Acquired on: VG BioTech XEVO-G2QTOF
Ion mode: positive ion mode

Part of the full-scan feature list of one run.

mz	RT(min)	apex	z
588.871	0.84	5.1e2	-
282.816	0.84	5.1e2	-
634.657	0.84	5.0e2	-
151.949	0.84	3.6e2	-
532.704	0.84	5.8e2	-
382.768	0.84	5.3e2	-
408.924	0.84	3.1e2	-
534.701	0.84	5.8e2	-
331.877	0.84	5.4e2	-
448.739	0.84	4.6e2	-
474.871	0.84	3.3e2	-
642.803	0.84	2.8e2	-
210.970	0.85	4.3e2	-
294.931	0.85	3.4e2	-
114.894	0.85	3.2e2	-
219.026	0.85	5.5e2	-
365.988	0.85	4.1e2	-
324.964	0.85	3.2e2	-
435.057	0.85	6.6e2	-
380.885	0.85	3.9e2	-
392.996	0.85	5.7e2	-
195.064	0.85	2.8e2	-
286.784	0.86	3.2e2	-
470.808	0.86	2.9e2	-
349.232	0.86	2.9e2	-
209.958	0.86	5.7e2	-
407.010	0.86	5.1e2	-
207.206	0.86	3.5e2	-
358.921	0.86	4.4e2	-
157.106	0.86	3.5e2	-
116.071	0.86	5.9e2	-
383.847	0.86	5.0e2	-
245.180	0.86	3.0e2	-
156.079	0.86	4.8e2	-
348.783	0.86	5.4e2	-
114.895	0.86	2.9e2	-
323.938	0.87	6.1e2	-
349.007	0.87	6.0e2	-
224.989	0.87	5.2e2	-
312.829	0.87	3.2e2	-
547.710	0.87	4.6e2	-
171.018	0.87	3.7e2	-
116.034	0.87	3.3e2	-
348.790	0.87	3.0e2	-
168.007	0.87	3.3e2	-
102.055	0.87	3.0e2	-
446.760	0.87	5.4e2	-
336.947	0.87	2.9e2	-
348.772	0.87	2.8e2	-
313.802	0.87	5.5e2	-
240.867	0.87	5.4e2	-
270.201	0.87	4.3e2	-
550.678	0.87	3.5e2	-
131.132	0.87	2.9e2	-
414.755	0.88	5.0e2	-
322.970	0.88	3.6e2	-
341.819	0.88	3.2e2	-
270.205	0.88	4.9e2	-
275.849	0.88	6.5e2	-
176.896	0.88	4.2e2	-
298.995	0.88	3.4e2	-
247.058	0.89	5.8e2	-
176.125	0.89	5.5e2	-
120.065	0.89	3.9e2	-
139.918	0.89	4.9e2	-
134.046	0.89	3.9e2	-
285.017	0.89	4.5e2	-
159.075	0.89	3.9e2	-
215.019	0.89	3.7e2	-
449.727	0.89	2.8e2	-
249.037	0.89	4.7e2	-
131.052	0.90	4.8e2	-
222.985	0.90	5.6e2	-
285.013	0.90	4.1e2	-
252.975	0.90	5.0e2	-
214.060	0.90	3.6e2	-
159.078	0.91	2.8e2	-
120.066	0.92	2.9e2	-
133.060	0.92	5.9e2	-
219.026	0.92	4.4e2	-
122.071	0.92	2.8e2	-
203.146	0.92	2.8e2	-
213.077	0.93	3.2e2	-
353.078	0.93	4.9e2	-
407.904	0.93	4.5e2	-
247.054	0.93	3.1e2	-
138.054	0.94	3.1e2	-
372.926	0.94	4.0e2	-
650.181	0.94	3.7e2	-
564.996	0.94	3.7e2	-
273.970	0.94	3.7e2	-
191.104	0.94	3.5e2	-
117.077	0.94	3.2e2	-
662.080	0.94	4.5e2	1
176.107	0.94	2.7e2	-
370.173	0.95	4.7e2	-
315.121	0.95	3.0e2	-
203.150	0.95	3.6e2	-
191.101	0.95	3.9e2	-
513.962	0.95	6.1e2	-
591.110	0.95	5.2e2	-
586.175	0.95	3.9e2	-
329.107	0.95	3.0e2	-
671.054	0.95	2.9e2	-
543.128	0.96	6.5e2	-
372.118	0.96	3.5e2	-
584.125	0.96	3.6e2	-
199.062	0.96	3.2e2	-
118.032	0.96	5.1e2	-
301.112	0.96	3.5e2	-
585.122	0.96	3.3e2	-
328.118	0.96	2.8e2	-
263.089	0.96	6.2e2	-
477.023	0.96	3.5e2	-
633.133	0.96	2.7e2	-
383.079	0.96	5.9e2	-
555.151	0.96	5.9e2	-
348.074	0.96	5.6e2	-
246.063	0.96	2.9e2	-
258.109	0.97	5.3e2	-
664.105	0.97	3.5e2	-
279.047	0.97	3.3e2	-
668.179	0.97	3.1e2	-
225.015	0.97	3.1e2	-
337.092	0.97	2.9e2	-
157.012	0.97	2.8e2	-
515.967	0.97	2.7e2	-
458.190	0.97	5.1e2	-
591.072	0.97	4.2e2	-
163.062	0.97	3.7e2	-
238.039	0.97	3.1e2	-
554.136	0.97	6.3e2	-
145.049	0.97	5.3e2	-
584.132	0.97	2.7e2	-
382.083	0.97	6.3e2	-
458.185	0.97	5.6e2	-
325.114	0.97	5.4e2	-
258.111	0.97	5.2e2	-
612.169	0.97	5.0e2	-
124.040	0.97	4.4e2	-
671.065	0.97	4.2e2	-
462.001	0.97	3.1e2	-
323.075	0.97	2.7e2	-
473.152	0.97	6.5e2	-
633.115	0.97	6.2e2	-
163.059	0.97	4.7e2	-
175.108	0.97	4.6e2	-
664.122	0.97	4.2e2	-
555.111	0.97	4.0e2	-
145.054	0.97	3.7e2	-
539.139	0.97	3.4e2	-
393.130	0.97	3.1e2	-
113.023	0.97	2.7e2	-
203.147	0.97	2.7e2	-
276.003	0.98	4.9e2	-
146.065	0.98	4.4e2	-
818.129	0.98	2.7e2	-
313.124	0.98	6.2e2	-
128.053	0.98	6.0e2	-
129.018	0.98	5.3e2	-
585.111	0.98	3.9e2	-
913.059	0.98	5.0e2	-
236.015	0.98	5.6e2	-
325.077	0.98	4.2e2	-
337.096	0.98	3.9e2	-
591.102	0.98	4.4e2	-
348.067	0.98	4.3e2	-
133.062	0.98	3.2e2	-
118.035	0.98	3.0e2	-
146.062	0.99	4.9e2	-
612.167	0.99	4.8e2	-
554.159	0.99	4.3e2	-
795.140	0.99	3.1e2	-
184.073	0.99	6.4e2	-
130.031	0.99	4.1e2	-
460.204	0.99	2.8e2	-
482.106	0.99	3.2e2	-
213.063	0.99	2.9e2	-
372.118	0.99	2.8e2	-
279.050	0.99	2.8e2	-
576.144	0.99	5.1e2	-
555.122	0.99	3.0e2	-
244.092	0.99	3.5e2	-
145.053	0.99	3.0e2	-
664.116	0.99	3.0e2	-
477.026	0.99	2.9e2	-
503.153	1.00	3.2e2	-
145.046	1.00	3.1e2	-
145.050	1.00	4.2e2	-
576.128	1.00	3.1e2	-
236.019	1.00	4.9e2	-
543.133	1.00	4.9e2	-
383.087	1.00	4.2e2	-
189.038	1.00	3.4e2	-
612.170	1.00	3.3e2	-
555.136	1.01	5.3e2	-
382.035	1.01	3.2e2	-
460.197	1.01	2.8e2	-
313.147	1.01	3.7e2	-
210.058	1.01	2.8e2	-
